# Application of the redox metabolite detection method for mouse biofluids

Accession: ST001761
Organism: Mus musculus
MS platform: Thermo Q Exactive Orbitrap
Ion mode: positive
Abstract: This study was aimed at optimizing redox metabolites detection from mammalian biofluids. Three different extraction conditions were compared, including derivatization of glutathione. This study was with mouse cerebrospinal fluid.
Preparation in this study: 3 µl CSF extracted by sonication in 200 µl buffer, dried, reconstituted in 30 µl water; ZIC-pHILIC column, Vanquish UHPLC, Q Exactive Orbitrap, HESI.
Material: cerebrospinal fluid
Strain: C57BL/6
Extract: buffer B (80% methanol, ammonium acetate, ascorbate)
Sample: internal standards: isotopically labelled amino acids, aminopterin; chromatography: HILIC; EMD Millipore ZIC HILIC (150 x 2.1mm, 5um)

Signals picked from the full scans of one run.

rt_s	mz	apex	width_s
1109	142.134	2.0e4	41
1109	760.218	1.9e4	30
1109	154.050	1.8e4	29
1109	187.096	1.8e4	24
1109	376.900	1.6e4	12
1110	219.983	6.7e4	145
1110	251.070	2.4e4	66
1110	195.138	2.0e4	6
1110	256.933	1.9e4	8
1110	200.201	1.9e4	12
1110	99.055	1.7e4	18
1110	335.907	1.7e4	23
1110	153.139	1.7e4	6
1112	102.013	3.9e4	116
1112	285.200	2.6e4	77
1112	123.092	2.5e4	41
1112	482.404	2.5e4	41
1112	118.123	2.1e4	38
1112	221.074	1.7e4	30
1112	231.159	1.7e4	18
1112	128.143	1.6e4	21
1112	97.076	1.6e4	21
1113	375.902	2.7e4	39
1113	144.043	2.1e4	12
1113	403.305	2.0e4	14
1113	133.101	1.8e4	18
1113	164.107	1.8e4	27
1113	250.891	1.7e4	30
1113	199.133	1.6e4	23
1113	174.112	1.6e4	38
1115	247.226	2.1e4	11
1115	227.200	1.7e4	17
1116	297.925	2.2e4	39
1116	151.075	1.8e4	80
1116	476.198	1.6e4	20
1116	152.107	1.6e4	29
1118	126.055	2.6e4	12
1118	198.962	2.2e4	45
1118	177.112	2.1e4	39
1118	440.836	1.6e4	11
1119	120.024	7.8e4	146
1119	327.078	2.0e4	57
1119	488.394	1.9e4	32
1119	136.112	1.7e4	21
1119	380.241	1.6e4	12
1119	167.143	1.5e4	15
1121	116.071	2.0e4	18
1121	170.154	1.6e4	26
1122	139.050	4.8e4	18
1122	168.158	2.5e4	12
1122	152.071	2.1e4	12
1122	208.181	1.9e4	47
1122	374.856	1.8e4	9
1122	262.165	1.7e4	15
1124	126.055	2.7e4	17
1124	340.915	2.7e4	116
1124	539.164	1.8e4	18
1124	122.071	1.8e4	12
1124	149.071	1.6e4	11
1125	235.154	2.3e4	51
1125	499.204	1.7e4	27
1127	139.018	8.0e4	20
1127	223.096	2.7e4	18
1127	685.201	2.2e4	39
1127	312.228	2.1e4	27
1127	448.290	1.9e4	14
1127	180.110	1.9e4	27
1127	164.107	1.8e4	12
1127	438.378	1.8e4	27
1127	137.071	1.7e4	72
1128	334.873	2.7e4	134
1128	400.882	2.7e4	109
1128	144.102	2.1e4	54
1128	686.199	1.8e4	9
1128	360.863	1.6e4	23
1128	104.107	1.6e4	20
1130	129.102	2.8e4	72
1130	154.134	2.4e4	69
1130	140.082	2.0e4	9
1130	200.951	1.9e4	32
1130	101.107	1.7e4	11
1130	140.959	1.7e4	17
1130	125.060	1.7e4	26
1130	273.253	1.6e4	18
1130	131.118	1.6e4	17
1131	143.118	3.5e4	134
1131	241.059	1.9e4	30
1131	327.077	1.9e4	9
1131	163.112	1.8e4	23
1131	70.065	1.6e4	15
1131	155.070	1.6e4	15
1131	294.122	1.5e4	20
1133	185.128	2.0e4	27
1133	153.102	2.0e4	45
1133	247.226	1.9e4	26
1133	203.993	1.8e4	42
1134	200.128	1.9e4	15
1134	277.179	1.9e4	11
1134	187.180	1.7e4	51
1136	422.864	4.3e4	45
1136	145.019	2.6e4	69
1136	129.066	2.1e4	57
1136	154.097	1.6e4	33
1137	196.967	4.5e4	104
1137	159.065	2.5e4	50
1137	155.081	2.0e4	20
1137	228.170	1.8e4	50
1137	97.076	1.7e4	15
1139	139.018	7.6e4	14
1139	280.162	2.8e4	338
1139	359.922	2.4e4	121
1139	314.146	2.0e4	24
1139	190.050	1.8e4	9
1139	444.331	1.8e4	17
1140	576.409	2.7e4	72
1140	142.142	2.2e4	20
1140	91.054	2.1e4	18
1140	156.102	2.1e4	35
1140	403.305	1.9e4	24
1140	332.162	1.8e4	27
1140	251.978	1.6e4	11
1142	362.897	6.8e4	60
1142	139.050	4.8e4	14
1142	400.856	3.7e4	39
1142	157.122	2.8e4	345
1142	196.133	1.8e4	42
1142	164.930	1.7e4	38
1142	142.948	1.7e4	15
1143	210.112	2.2e4	41
1143	100.039	2.2e4	48
1143	153.139	2.1e4	14
1143	182.024	2.1e4	14
1143	170.129	1.9e4	9
1143	202.933	1.6e4	24
1143	187.144	1.6e4	14
1145	422.838	2.2e4	17
1145	152.118	1.7e4	39
1146	242.914	6.6e4	29
1146	284.920	4.7e4	18
1146	322.879	3.5e4	17
1146	300.897	3.5e4	54
1146	366.868	2.9e4	9
1146	135.076	2.9e4	35
1146	759.220	2.2e4	51
1146	428.843	2.0e4	6
1146	550.812	1.9e4	18
1146	230.139	1.9e4	29
1146	384.879	1.7e4	11
1146	152.107	1.6e4	11
1148	388.851	2.6e4	17
1148	280.911	2.1e4	17
1148	226.904	2.0e4	8
1149	414.849	8.3e4	17
1149	139.018	4.7e4	9
1149	202.069	4.1e4	51
1149	290.884	3.9e4	21
1149	250.891	3.3e4	24
1149	120.044	3.1e4	75
1149	240.930	3.0e4	24
1149	332.900	2.6e4	17
1149	89.107	2.3e4	71
1149	112.095	1.8e4	12
1151	292.908	7.6e4	21
1151	306.902	3.3e4	12
1151	346.895	3.1e4	8
1151	120.089	3.0e4	116
1151	158.137	2.9e4	27
1151	152.071	2.1e4	11
1151	396.847	2.1e4	14
1151	131.118	1.9e4	20
1152	374.857	8.2e4	21
1152	484.895	7.2e4	68
1152	586.785	4.1e4	21
1152	454.842	4.0e4	29
1152	464.843	3.7e4	20
1152	358.879	3.3e4	23
1152	480.821	2.7e4	23
1152	676.769	2.6e4	18
1152	412.866	2.4e4	15
1152	201.160	2.0e4	101
1152	348.878	1.7e4	9
1152	371.315	1.6e4	14
1154	286.928	7.6e4	63
1154	546.793	6.6e4	17
1154	652.756	5.8e4	15
1154	398.872	5.0e4	15
1154	484.843	4.3e4	17
1154	549.802	2.6e4	8
1154	508.826	2.1e4	9
1154	116.071	1.9e4	18
1154	124.076	1.6e4	12
1154	175.112	1.6e4	11
1154	136.076	1.6e4	44
1155	250.050	6.9e4	33
1155	139.050	4.4e4	29
1155	196.105	3.0e4	98
1155	185.154	2.8e4	250
1155	140.107	2.6e4	315
1155	126.091	2.2e4	59
1155	656.776	1.9e4	9
